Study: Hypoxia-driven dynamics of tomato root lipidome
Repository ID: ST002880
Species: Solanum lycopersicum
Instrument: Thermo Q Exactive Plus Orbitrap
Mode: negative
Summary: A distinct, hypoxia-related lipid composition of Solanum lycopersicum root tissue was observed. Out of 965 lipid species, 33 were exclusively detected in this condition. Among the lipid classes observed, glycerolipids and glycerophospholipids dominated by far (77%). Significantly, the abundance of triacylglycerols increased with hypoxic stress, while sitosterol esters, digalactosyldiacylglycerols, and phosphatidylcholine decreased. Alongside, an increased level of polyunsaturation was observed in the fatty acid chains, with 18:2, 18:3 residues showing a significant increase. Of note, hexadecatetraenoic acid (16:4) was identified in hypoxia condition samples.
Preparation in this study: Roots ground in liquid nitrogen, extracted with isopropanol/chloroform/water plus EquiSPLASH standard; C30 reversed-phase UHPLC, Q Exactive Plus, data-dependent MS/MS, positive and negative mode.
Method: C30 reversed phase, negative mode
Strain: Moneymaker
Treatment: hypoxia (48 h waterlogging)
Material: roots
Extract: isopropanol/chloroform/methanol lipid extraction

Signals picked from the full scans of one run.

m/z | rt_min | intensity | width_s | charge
158.8920 | 6.46 | 6.3e4 | 23 | -
257.9084 | 6.49 | 2.0e5 | 60 | -
299.2591 | 6.49 | 9.2e4 | 9 | -
132.9274 | 6.49 | 4.9e4 | 14 | -
213.9101 | 6.51 | 2.2e5 | 63 | 1
116.9676 | 6.51 | 7.0e4 | 91 | -
211.0792 | 6.54 | 1.9e5 | 9 | -
112.9800 | 6.57 | 1.2e5 | 12 | -
112.9976 | 6.57 | 5.4e4 | 8 | -
127.0387 | 6.59 | 9.0e4 | 9 | -
112.9446 | 6.62 | 1.4e5 | 10 | -
115.8781 | 6.62 | 1.1e5 | 29 | -
158.9084 | 6.64 | 1.1e5 | 10 | -
112.9874 | 6.64 | 1.0e5 | 44 | -
144.9586 | 6.64 | 8.4e4 | 28 | -
515.1347 | 6.64 | 8.3e4 | 17 | -
384.1611 | 6.64 | 8.3e4 | 19 | 1
398.1613 | 6.64 | 8.2e4 | 17 | -
307.9042 | 6.64 | 5.4e4 | 28 | -
115.9150 | 6.67 | 1.5e5 | 20 | -
158.9671 | 6.67 | 1.4e5 | 14 | -
112.9808 | 6.67 | 1.3e5 | 19 | -
159.0404 | 6.67 | 9.8e4 | 25 | -
501.3138 | 6.70 | 1.3e5 | 20 | -
597.1888 | 6.70 | 7.5e4 | 25 | -
116.9311 | 6.70 | 6.2e4 | 26 | -
112.9457 | 6.73 | 1.2e5 | 25 | -
117.9177 | 6.77 | 5.1e5 | 7 | -
158.9677 | 6.77 | 1.6e5 | 22 | -
112.9882 | 6.77 | 1.3e5 | 168 | -
127.0388 | 6.77 | 7.0e4 | 15 | -
502.3174 | 6.77 | 6.1e4 | 17 | -
112.9977 | 6.77 | 5.7e4 | 14 | -
485.3483 | 6.80 | 4.7e5 | 25 | 1
514.1330 | 6.80 | 1.8e5 | 17 | -
158.9093 | 6.80 | 1.0e5 | 39 | -
243.0517 | 6.80 | 1.0e5 | 8 | -
294.9502 | 6.80 | 5.3e4 | 9 | -
371.1532 | 6.80 | 5.0e4 | 15 | -
339.2329 | 6.82 | 4.9e5 | 17 | 1
255.2329 | 6.82 | 2.0e5 | 15 | -
248.9602 | 6.82 | 1.7e5 | 9 | -
143.0702 | 6.82 | 1.3e5 | 99 | -
112.9447 | 6.82 | 1.2e5 | 47 | -
301.2384 | 6.82 | 1.1e5 | 17 | -
383.2592 | 6.82 | 9.3e4 | 22 | 1
353.1636 | 6.82 | 7.4e4 | 17 | -
437.2056 | 6.82 | 6.9e4 | 19 | -
111.0074 | 6.82 | 6.9e4 | 62 | -
655.1596 | 6.82 | 5.7e4 | 17 | 1
468.1430 | 6.82 | 5.6e4 | 19 | -
643.1782 | 6.82 | 5.2e4 | 15 | 1
130.9277 | 6.90 | 3.9e5 | 11 | -
117.9237 | 6.90 | 2.1e5 | 19 | -
113.0234 | 6.90 | 1.9e5 | 14 | -
198.8637 | 6.90 | 1.4e5 | 363 | -
112.9800 | 6.90 | 1.1e5 | 11 | -
144.8669 | 6.90 | 8.1e4 | 20 | -
100.9245 | 6.93 | 5.0e5 | 20 | -
112.9977 | 6.95 | 6.3e4 | 35 | -
116.9312 | 6.98 | 7.3e4 | 41 | -
132.9273 | 6.98 | 5.1e4 | 63 | -
641.4265 | 7.00 | 6.5e4 | 9 | -
106.9170 | 7.06 | 9.1e4 | 614 | -
242.9055 | 7.06 | 7.0e4 | 25 | -
613.3566 | 7.06 | 5.0e4 | 11 | -
613.3953 | 7.06 | 4.8e4 | 13 | -
381.1739 | 7.08 | 3.4e5 | 17 | 1
115.9153 | 7.08 | 1.4e5 | 36 | -
112.9800 | 7.08 | 1.2e5 | 13 | -
596.3932 | 7.08 | 1.0e5 | 12 | -
281.2486 | 7.08 | 8.0e4 | 19 | -
540.1490 | 7.08 | 7.3e4 | 16 | -
426.1717 | 7.11 | 5.0e5 | 16 | 1
158.9108 | 7.11 | 6.6e4 | 20 | -
112.9460 | 7.14 | 9.7e4 | 5 | -
127.0387 | 7.14 | 8.3e4 | 22 | -
327.2541 | 7.14 | 7.4e4 | 20 | -
115.8791 | 7.22 | 1.4e5 | 33 | -
144.8659 | 7.22 | 9.2e4 | 77 | -
116.8859 | 7.22 | 7.5e4 | 42 | -
176.9123 | 7.24 | 4.2e5 | 6 | -
256.9062 | 7.24 | 2.4e5 | 361 | -
257.9085 | 7.24 | 1.6e5 | 104 | -
115.9153 | 7.24 | 1.4e5 | 30 | -
418.8761 | 7.24 | 1.3e5 | 38 | -
244.8485 | 7.24 | 1.1e5 | 36 | -
144.9161 | 7.24 | 1.0e5 | 81 | -
193.9306 | 7.24 | 8.9e4 | 70 | -
371.8857 | 7.24 | 4.9e4 | 20 | -
144.9282 | 7.27 | 1.1e5 | 55 | -
179.8914 | 7.27 | 5.4e4 | 32 | -
163.8963 | 7.27 | 5.2e4 | 21 | -
100.9245 | 7.30 | 4.4e5 | 13 | -
116.9314 | 7.30 | 8.0e4 | 32 | -
213.9181 | 7.30 | 7.9e4 | 21 | -
111.0074 | 7.30 | 5.7e4 | 10 | -
508.3406 | 7.35 | 3.0e5 | 13 | 1
119.9307 | 7.35 | 4.8e4 | 78 | -
115.9154 | 7.40 | 1.4e5 | 32 | -
